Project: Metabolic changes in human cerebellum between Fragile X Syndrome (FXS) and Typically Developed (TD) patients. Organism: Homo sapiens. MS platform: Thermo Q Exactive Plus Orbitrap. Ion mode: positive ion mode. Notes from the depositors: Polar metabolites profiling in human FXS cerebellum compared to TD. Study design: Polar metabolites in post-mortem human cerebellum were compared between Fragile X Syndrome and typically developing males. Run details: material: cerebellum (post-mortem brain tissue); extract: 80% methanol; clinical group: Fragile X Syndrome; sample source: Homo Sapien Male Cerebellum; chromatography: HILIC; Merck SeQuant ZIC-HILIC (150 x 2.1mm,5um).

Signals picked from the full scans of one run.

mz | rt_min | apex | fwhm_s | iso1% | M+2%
130.159 | 7.88 | 8.4e5 | 20 | - | -
72.081 | 7.88 | 3.8e5 | 42 | - | -
74.098 | 7.88 | 1.8e5 | 6 | - | -
156.991 | 7.91 | 2.0e6 | 17 | - | -
74.097 | 7.93 | 8.1e6 | 36 | - | -
114.066 | 7.93 | 1.6e6 | 4 | - | -
132.068 | 7.96 | 9.0e5 | 16 | - | -
132.091 | 7.96 | 7.4e5 | 17 | - | -
132.027 | 7.96 | 6.7e5 | 6 | - | -
132.125 | 7.96 | 5.9e5 | 13 | - | -
132.096 | 7.96 | 4.1e5 | 16 | - | -
532.384 | 7.96 | 1.8e5 | 17 | - | -
253.023 | 7.96 | 1.1e5 | 9 | - | -
132.086 | 7.98 | 1.2e6 | 13 | - | -
132.066 | 7.98 | 9.1e5 | 7 | - | -
132.088 | 7.98 | 8.1e5 | 14 | - | -
111.092 | 7.98 | 4.8e5 | 20 | - | -
97.027 | 7.98 | 1.1e5 | 14 | - | -
170.033 | 8.00 | 4.7e5 | 13 | - | -
139.988 | 8.00 | 2.6e5 | 109 | - | -
132.077 | 8.03 | 8.3e8 | 11 | 0 | -
133.080 | 8.03 | 3.7e7 | 13 | 2 | 1
90.055 | 8.03 | 9.5e6 | 11 | 4 | -
133.074 | 8.03 | 9.4e6 | 11 | 5 | -
263.146 | 8.03 | 3.6e6 | 10 | 9 | -
114.066 | 8.03 | 3.5e6 | 10 | 4 | -
343.164 | 8.03 | 6.6e5 | 19 | - | -
136.048 | 8.03 | 5.4e5 | 9 | - | -
280.092 | 8.03 | 3.3e5 | 7 | - | -
115.050 | 8.03 | 3.0e5 | 9 | - | -
87.056 | 8.03 | 2.5e5 | 10 | - | -
296.066 | 8.03 | 1.7e5 | 17 | - | -
285.128 | 8.03 | 1.6e5 | 7 | - | -
87.079 | 8.03 | 1.6e5 | 10 | - | -
72.056 | 8.03 | 1.1e5 | 13 | - | -
258.110 | 8.05 | 4.2e6 | 13 | 10 | -
154.058 | 8.05 | 9.8e5 | 11 | - | -
89.079 | 8.05 | 3.0e5 | 383 | - | -
88.022 | 8.08 | 3.3e5 | 178 | - | -
132.097 | 8.10 | 4.2e5 | 4 | - | -
132.057 | 8.10 | 3.6e5 | 13 | - | -
132.101 | 8.10 | 2.1e5 | 16 | - | -
129.066 | 8.12 | 4.8e6 | 12 | 7 | -
111.020 | 8.12 | 1.1e5 | 55 | - | -
74.097 | 8.15 | 7.9e6 | 9 | - | -
84.045 | 8.15 | 1.3e6 | 4 | - | -
100.112 | 8.15 | 6.8e5 | 48 | - | -
83.061 | 8.15 | 6.2e5 | 16 | - | -
88.076 | 8.17 | 5.1e6 | 19 | - | -
171.149 | 8.17 | 3.7e6 | 19 | - | -
126.022 | 8.17 | 6.2e5 | 4 | - | -
111.092 | 8.17 | 5.1e5 | 12 | - | -
348.070 | 8.17 | 1.8e5 | 12 | - | -
207.014 | 8.17 | 1.2e5 | 13 | - | -
263.081 | 8.17 | 1.0e5 | 95 | - | -
246.018 | 8.17 | 9.7e4 | 15 | - | -
113.108 | 8.20 | 2.7e6 | 55 | - | -
191.040 | 8.20 | 3.0e5 | 12 | - | -
144.066 | 8.20 | 1.2e5 | 10 | - | -
371.046 | 8.20 | 1.0e5 | 6 | - | -
75.100 | 8.22 | 4.6e5 | 38 | - | -
244.022 | 8.22 | 2.6e5 | 15 | - | -
204.087 | 8.22 | 1.3e5 | 12 | - | -
147.076 | 8.24 | 3.5e7 | 15 | 0 | 1
130.050 | 8.24 | 2.4e7 | 15 | 0 | -
84.045 | 8.24 | 3.6e6 | 13 | 5 | -
169.058 | 8.24 | 1.7e6 | 12 | 6 | -
131.053 | 8.24 | 1.3e6 | 15 | - | -
156.077 | 8.24 | 7.1e5 | 26 | - | -
185.032 | 8.24 | 4.9e5 | 13 | - | -
101.071 | 8.24 | 4.8e5 | 10 | - | -
92.037 | 8.24 | 3.5e5 | 149 | - | -
151.048 | 8.24 | 1.9e5 | 13 | - | -
146.165 | 8.24 | 1.7e5 | 57 | - | -
152.032 | 8.24 | 1.2e5 | 13 | - | -
102.055 | 8.24 | 1.2e5 | 15 | - | -
358.164 | 8.24 | 1.1e5 | 12 | - | -
148.080 | 8.27 | 2.0e6 | 15 | 2 | -
171.076 | 8.27 | 6.3e5 | 15 | 8 | -
333.169 | 8.27 | 1.8e5 | 20 | - | -
88.076 | 8.29 | 5.1e6 | 7 | - | -
146.092 | 8.29 | 7.6e5 | 10 | - | -
169.986 | 8.29 | 2.6e5 | 16 | - | -
147.081 | 8.29 | 1.8e5 | 9 | - | -
328.010 | 8.29 | 1.2e5 | 13 | - | -
131.047 | 8.29 | 1.2e5 | 12 | - | -
126.022 | 8.32 | 3.9e6 | 13 | 2 | 5
148.004 | 8.32 | 2.7e5 | 15 | - | -
148.073 | 8.32 | 2.5e5 | 15 | - | -
123.055 | 8.32 | 1.9e5 | 7 | - | -
185.960 | 8.32 | 1.3e5 | 15 | - | -
95.061 | 8.34 | 2.9e5 | 31 | - | -
263.995 | 8.34 | 1.3e5 | 15 | - | -
89.108 | 8.34 | 1.2e5 | 83 | - | -
171.149 | 8.36 | 3.5e6 | 9 | - | -
133.061 | 8.36 | 2.3e5 | 18 | - | -
576.193 | 8.36 | 1.2e5 | 13 | 27 | -
261.144 | 8.39 | 1.9e5 | 10 | - | -
72.081 | 8.41 | 3.2e5 | 107 | - | -
156.991 | 8.44 | 1.9e6 | 10 | - | -
104.071 | 8.46 | 2.7e6 | 6 | - | -
130.159 | 8.49 | 8.9e5 | 64 | - | -
100.112 | 8.49 | 6.2e5 | 15 | - | -
190.071 | 8.49 | 5.6e5 | 13 | 7 | -
111.092 | 8.49 | 3.9e5 | 19 | - | -
235.129 | 8.49 | 1.5e5 | 13 | - | -
128.954 | 8.49 | 1.4e5 | 18 | - | -
144.927 | 8.49 | 1.3e5 | 13 | - | -
87.045 | 8.51 | 2.4e6 | 6 | - | -
156.991 | 8.51 | 2.1e6 | 13 | - | -
86.061 | 8.54 | 2.6e6 | 6 | - | -
172.060 | 8.54 | 1.1e5 | 13 | - | -
80.050 | 8.58 | 1.1e5 | 18 | - | -
104.071 | 8.61 | 1.5e7 | 9 | 5 | -
87.045 | 8.61 | 3.6e6 | 10 | 4 | -
256.093 | 8.61 | 2.4e5 | 13 | - | -
128.071 | 8.61 | 1.3e5 | 13 | - | -
171.149 | 8.66 | 3.5e6 | 13 | - | -
100.112 | 8.66 | 6.5e5 | 13 | - | -
308.091 | 8.66 | 4.7e5 | 13 | 12 | -
102.055 | 8.66 | 2.3e5 | 6 | - | -
315.158 | 8.66 | 1.3e5 | 12 | - | -
148.060 | 8.68 | 1.0e7 | 6 | - | -
192.024 | 8.68 | 3.2e5 | 13 | - | -
149.023 | 8.68 | 2.8e5 | 9 | - | -
123.055 | 8.68 | 2.3e5 | 35 | - | -
119.086 | 8.68 | 1.7e5 | 108 | - | -
330.073 | 8.68 | 1.0e5 | 13 | - | -
106.050 | 8.71 | 4.0e5 | 15 | - | -
365.105 | 8.71 | 2.9e5 | 20 | 15 | -
333.169 | 8.71 | 2.6e5 | 18 | 12 | -
140.986 | 8.71 | 2.0e5 | 37 | - | -
364.121 | 8.71 | 1.5e5 | 16 | - | -
247.002 | 8.71 | 1.1e5 | 13 | - | -
245.007 | 8.73 | 2.8e5 | 15 | - | -
351.033 | 8.73 | 2.2e5 | 13 | - | -
381.079 | 8.73 | 1.6e5 | 16 | - | -
148.060 | 8.75 | 1.7e7 | 10 | 6 | 1
130.050 | 8.75 | 4.7e6 | 13 | 6 | 1
171.149 | 8.75 | 3.6e6 | 18 | - | -
84.045 | 8.75 | 1.9e6 | 13 | 5 | -
250.051 | 8.75 | 1.8e6 | 16 | 7 | 8
234.077 | 8.75 | 1.1e6 | 18 | 9 | 4
216.063 | 8.75 | 8.9e5 | 13 | 6 | -
118.061 | 8.75 | 3.3e5 | 12 | - | -
238.045 | 8.75 | 3.2e5 | 13 | - | -
373.015 | 8.75 | 1.5e5 | 12 | - | -
254.019 | 8.75 | 1.2e5 | 10 | - | -
102.055 | 8.78 | 7.2e5 | 12 | 5 | -
214.012 | 8.78 | 1.9e5 | 19 | - | -
201.017 | 8.78 | 1.1e5 | 20 | - | -
262.050 | 8.78 | 1.0e5 | 15 | - | -
198.037 | 8.80 | 3.9e5 | 12 | 7 | -
148.054 | 8.80 | 1.4e5 | 12 | - | -
184.073 | 8.83 | 5.8e6 | 15 | 5 | 1
88.076 | 8.83 | 5.1e6 | 34 | - | -
176.055 | 8.83 | 3.9e5 | 12 | 6 | -
220.019 | 8.83 | 3.1e5 | 16 | 8 | -
198.085 | 8.83 | 3.0e5 | 10 | - | -
206.055 | 8.83 | 2.6e5 | 15 | - | -
214.059 | 8.83 | 1.7e5 | 13 | - | -
222.029 | 8.83 | 1.3e5 | 12 | - | -
158.045 | 8.83 | 1.2e5 | 13 | - | -
113.071 | 8.83 | 1.0e5 | 18 | - | -
176.103 | 8.85 | 1.3e6 | 13 | 7 | -
159.076 | 8.85 | 8.1e5 | 12 | 6 | -
235.993 | 8.85 | 1.3e5 | 15 | - | -
100.112 | 8.88 | 6.6e5 | 19 | - | -
156.077 | 8.93 | 2.6e6 | 9 | 7 | -
134.045 | 8.93 | 7.5e5 | 13 | 4 | -
110.072 | 8.93 | 4.2e5 | 10 | - | -
162.076 | 8.93 | 2.2e5 | 15 | - | -
88.040 | 8.93 | 1.3e5 | 16 | - | -
241.129 | 8.95 | 3.0e6 | 15 | 11 | -
272.017 | 8.95 | 1.8e5 | 13 | - | -
223.119 | 8.95 | 1.8e5 | 15 | - | -
230.991 | 8.97 | 4.3e5 | 15 | 8 | 42
111.092 | 8.97 | 3.9e5 | 59 | - | -
187.001 | 8.97 | 2.6e5 | 15 | 9 | 43
139.988 | 8.97 | 2.6e5 | 425 | - | -
228.028 | 8.97 | 2.0e5 | 13 | - | -
263.111 | 9.00 | 1.8e5 | 12 | - | -
252.973 | 9.00 | 1.3e5 | 15 | - | -
178.009 | 9.00 | 1.2e5 | 12 | - | -
88.076 | 9.02 | 4.8e6 | 15 | - | -
74.097 | 9.05 | 7.1e6 | 40 | - | -
100.112 | 9.07 | 6.2e5 | 6 | - | -
100.112 | 9.14 | 6.1e5 | 6 | - | -
275.053 | 9.14 | 9.9e4 | 12 | - | -
232.129 | 9.19 | 4.1e5 | 12 | 10 | -
276.119 | 9.19 | 2.0e5 | 10 | 13 | -
489.115 | 9.22 | 1.0e5 | 10 | - | -
171.113 | 9.29 | 7.9e5 | 283 | - | -
156.991 | 9.39 | 2.1e6 | 34 | - | -
88.076 | 9.46 | 4.8e6 | 13 | - | -
241.031 | 9.46 | 1.4e5 | 12 | - | -
185.990 | 9.56 | 1.2e5 | 15 | - | -
142.026 | 9.58 | 6.2e5 | 15 | - | -
164.008 | 9.58 | 2.5e5 | 15 | - | -
104.107 | 9.61 | 2.8e6 | 4 | - | -
